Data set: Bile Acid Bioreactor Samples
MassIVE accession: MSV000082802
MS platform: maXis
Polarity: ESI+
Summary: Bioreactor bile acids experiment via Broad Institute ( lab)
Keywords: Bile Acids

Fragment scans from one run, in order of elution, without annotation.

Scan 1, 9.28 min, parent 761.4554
110.0734 : 4
311.2909 : 4
492.1990 : 4
703.5000 : 100
704.5024 : 44
705.5173 : 15

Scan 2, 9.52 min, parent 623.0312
269.9371 : 5
289.9449 : 7
331.9542 : 9
333.9464 : 4
351.9583 : 9
353.9550 : 5
393.9722 : 23
413.9757 : 13
415.9741 : 11
416.9541 : 4
455.9873 : 16
457.9825 : 5
475.9934 : 15
477.9878 : 35
540.0065 : 85
541.0070 : 12
558.0186 : 26
559.0171 : 4
623.0327 : 100

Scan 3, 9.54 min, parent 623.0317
289.9447 : 4
291.9412 : 6
311.9483 : 4
329.9595 : 4
331.9501 : 10
351.9591 : 9
352.9460 : 4
353.9532 : 5
391.9839 : 4
393.9721 : 16
395.9662 : 7
413.9785 : 10
415.9717 : 20
455.9876 : 15
457.9851 : 7
475.9944 : 20
477.9880 : 33
540.0066 : 100
541.0077 : 11
558.0189 : 27
602.0222 : 4
623.0311 : 85

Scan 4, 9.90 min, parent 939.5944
282.1156 : 6
939.5953 : 100

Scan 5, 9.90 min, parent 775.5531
314.1739 : 7
372.2238 : 5
775.5517 : 100

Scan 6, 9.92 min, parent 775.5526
184.0743 : 4
195.0051 : 2
505.3315 : 2
772.6011 : 3
773.4862 : 4
773.5478 : 3
775.5509 : 100

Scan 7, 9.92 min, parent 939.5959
198.9715 : 5
787.8773 : 4
939.5941 : 100

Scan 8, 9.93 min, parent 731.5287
194.9988 : 3
266.1738 : 3
323.2284 : 3
564.9335 : 4
591.5407 : 5
731.5262 : 100

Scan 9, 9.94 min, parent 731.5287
95.0818 : 2
163.9084 : 2
172.0314 : 4
178.9959 : 2
195.0005 : 3
285.0306 : 2
313.2729 : 3
591.5403 : 4
728.5383 : 2
731.5272 : 100

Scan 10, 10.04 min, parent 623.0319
269.9375 : 4
287.9473 : 5
289.9439 : 8
291.9427 : 4
331.9538 : 10
351.9597 : 9
353.9542 : 4
393.9693 : 18
395.9669 : 4
413.9760 : 10
415.9716 : 14
455.9872 : 15
457.9835 : 7
475.9936 : 21
477.9904 : 40
478.9833 : 6
540.0057 : 100
541.0118 : 11
558.0140 : 29
623.0305 : 96

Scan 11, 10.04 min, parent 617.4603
154.0806 : 15
177.0917 : 100
186.0131 : 15
267.9370 : 14
309.1981 : 22
393.9575 : 39
415.9714 : 20
477.9933 : 18
540.0062 : 81
558.0243 : 44
615.4357 : 27

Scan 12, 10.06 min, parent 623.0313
289.9450 : 4
331.9539 : 7
333.9522 : 4
351.9579 : 5
353.9574 : 4
393.9705 : 16
413.9766 : 9
415.9729 : 10
455.9859 : 21
457.9848 : 5
475.9936 : 18
477.9911 : 35
540.0063 : 99
541.0089 : 12
558.0181 : 27
623.0328 : 100

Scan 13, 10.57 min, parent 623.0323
125.9925 : 4
289.9432 : 4
331.9542 : 8
333.9520 : 4
351.9589 : 8
353.9565 : 4
393.9722 : 19
395.9666 : 4
413.9765 : 15
415.9748 : 15
455.9893 : 17
457.9816 : 6
475.9930 : 17
477.9894 : 39
478.9885 : 5
540.0059 : 93
541.0099 : 13
558.0180 : 25
623.0322 : 100

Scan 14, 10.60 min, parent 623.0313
287.9495 : 4
289.9418 : 5
311.9475 : 3
329.9578 : 4
331.9569 : 7
351.9583 : 6
353.9572 : 4
373.9648 : 4
393.9720 : 16
395.9711 : 4
413.9756 : 11
415.9714 : 12
455.9859 : 19
457.9833 : 5
475.9945 : 17
477.9895 : 38
478.9903 : 7
540.0051 : 89
541.0100 : 10
558.0165 : 23
559.0182 : 4
623.0305 : 100

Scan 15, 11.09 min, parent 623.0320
125.9913 : 5
287.9475 : 6
290.9291 : 5
291.9388 : 5
329.9572 : 7
331.9561 : 10
333.9514 : 5
351.9591 : 10
352.9494 : 5
393.9699 : 18
395.9668 : 5
413.9771 : 14
415.9733 : 15
455.9896 : 16
457.9853 : 5
475.9918 : 22
477.9891 : 48
478.9861 : 6
540.0047 : 100
541.0099 : 11
558.0175 : 37
623.0310 : 94

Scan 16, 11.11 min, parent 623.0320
125.9919 : 6
269.9368 : 5
289.9466 : 4
290.9324 : 4
291.9391 : 5
331.9525 : 10
351.9577 : 9
373.9679 : 6
393.9709 : 22
395.9640 : 4
413.9775 : 13
415.9720 : 15
455.9863 : 20
457.9801 : 5
475.9948 : 19
477.9908 : 41
478.9807 : 5
540.0070 : 84
541.0127 : 10
558.0150 : 30
559.0183 : 5
623.0311 : 100

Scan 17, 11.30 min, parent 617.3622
219.1774 : 100
220.1792 : 31
221.1786 : 24
259.1721 : 58
336.1237 : 90
337.1190 : 19
338.1198 : 89
353.1312 : 34
354.1364 : 24
421.1220 : 21
552.1280 : 18
615.4355 : 79
615.5743 : 89

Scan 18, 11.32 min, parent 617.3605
117.9636 : 9
163.1150 : 9
205.1208 : 14
219.1736 : 100
220.1834 : 18
259.1640 : 10
287.0925 : 9
336.1225 : 48
337.1222 : 14
338.1216 : 20
339.1157 : 12
354.1371 : 15
415.9803 : 8
615.4548 : 13
615.5656 : 23
617.3663 : 15

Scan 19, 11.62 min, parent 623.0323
125.9922 : 7
204.9755 : 10
248.9736 : 5
269.9410 : 9
289.9420 : 10
290.9315 : 5
331.9480 : 14
334.9444 : 7
391.9789 : 6
393.9727 : 24
394.9693 : 5
395.9733 : 6
415.9774 : 7
455.9905 : 20
457.9859 : 13
475.9960 : 22
477.9908 : 32
540.0064 : 100
541.0149 : 10
558.0119 : 30
559.0250 : 6
623.0332 : 86

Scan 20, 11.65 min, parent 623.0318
123.9985 : 6
174.9980 : 7
176.0657 : 6
204.9753 : 7
269.9357 : 10
285.9491 : 6
287.9491 : 7
290.0034 : 8
349.9554 : 7
393.9832 : 13
413.9785 : 14
415.9694 : 22
455.9892 : 29
457.9831 : 7
475.9984 : 45
477.9857 : 48
478.9905 : 7
540.0078 : 99
541.0078 : 13
558.0096 : 26
559.0346 : 9
623.0330 : 100

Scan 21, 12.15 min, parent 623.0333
134.9971 : 46
176.0660 : 68
185.9487 : 43
192.9545 : 44
226.9535 : 65
289.9373 : 100
290.9299 : 53
378.9839 : 43
395.9695 : 48
458.9987 : 56
477.9905 : 80
539.9968 : 99
540.0361 : 54
541.0189 : 48
557.0174 : 51
558.0251 : 43
623.0330 : 93

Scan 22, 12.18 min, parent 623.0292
158.9698 : 22
176.0680 : 27
190.9611 : 25
331.9599 : 33
353.1798 : 26
455.9879 : 22
475.9955 : 28
477.9967 : 28
540.0055 : 100
579.9368 : 21
623.0345 : 65

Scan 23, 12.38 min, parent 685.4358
90.9737 : 2
107.9660 : 1
140.0648 : 2
175.0348 : 1
223.0016 : 1
226.9527 : 3
273.0622 : 1
685.4346 : 100

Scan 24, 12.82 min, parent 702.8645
90.9785 : 13
158.9642 : 12
162.0526 : 11
181.0262 : 6
213.9776 : 5
226.9519 : 100
296.9907 : 5
298.0141 : 5
303.9712 : 6
362.9272 : 10

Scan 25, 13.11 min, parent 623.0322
140.9758 : 11
205.0446 : 11
216.9829 : 10
226.9541 : 16
284.8998 : 11
291.9406 : 16
295.1089 : 11
334.8951 : 11
351.9620 : 23
393.9735 : 20
413.9812 : 28
435.9753 : 10
451.0287 : 11
458.0031 : 11
461.0054 : 10
475.9936 : 16
477.9872 : 42
520.0079 : 16
540.0098 : 71
541.0001 : 13
558.0092 : 44
623.0344 : 100

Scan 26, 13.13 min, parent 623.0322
90.9740 : 16
106.9483 : 12
193.0047 : 12
204.9727 : 16
216.9190 : 19
226.9535 : 22
245.9351 : 15
269.9528 : 14
289.9454 : 14
301.9207 : 12
312.8340 : 13
331.9442 : 15
331.9733 : 12
353.9516 : 16
370.9749 : 11
393.9675 : 28
475.9828 : 11
477.9982 : 14
540.0117 : 91
541.0063 : 13
558.0225 : 30
623.0273 : 100

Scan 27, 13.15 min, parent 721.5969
90.9769 : 13
135.0003 : 12
158.9634 : 35
184.8902 : 11
195.0038 : 40
200.9531 : 12
216.9220 : 37
218.9194 : 12
226.9527 : 72
243.9502 : 8
256.9067 : 10
284.8180 : 8
294.9361 : 15
312.0440 : 8
320.8721 : 8
352.8979 : 22
362.9254 : 13
420.8832 : 17
514.7973 : 9
587.5480 : 24
719.4913 : 29
721.5950 : 100

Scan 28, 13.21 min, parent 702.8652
158.9620 : 13
226.9520 : 100
294.9435 : 3
362.9273 : 12
430.9122 : 5

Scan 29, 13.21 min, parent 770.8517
158.9626 : 9
195.0047 : 8
226.9507 : 100
227.9520 : 6
294.9373 : 5
362.9240 : 16
430.9164 : 15
498.9084 : 3

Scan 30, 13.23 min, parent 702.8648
90.9771 : 3
158.9637 : 11
200.9480 : 4
226.9517 : 100
227.9553 : 9
294.9363 : 5
362.9269 : 22
430.9131 : 12
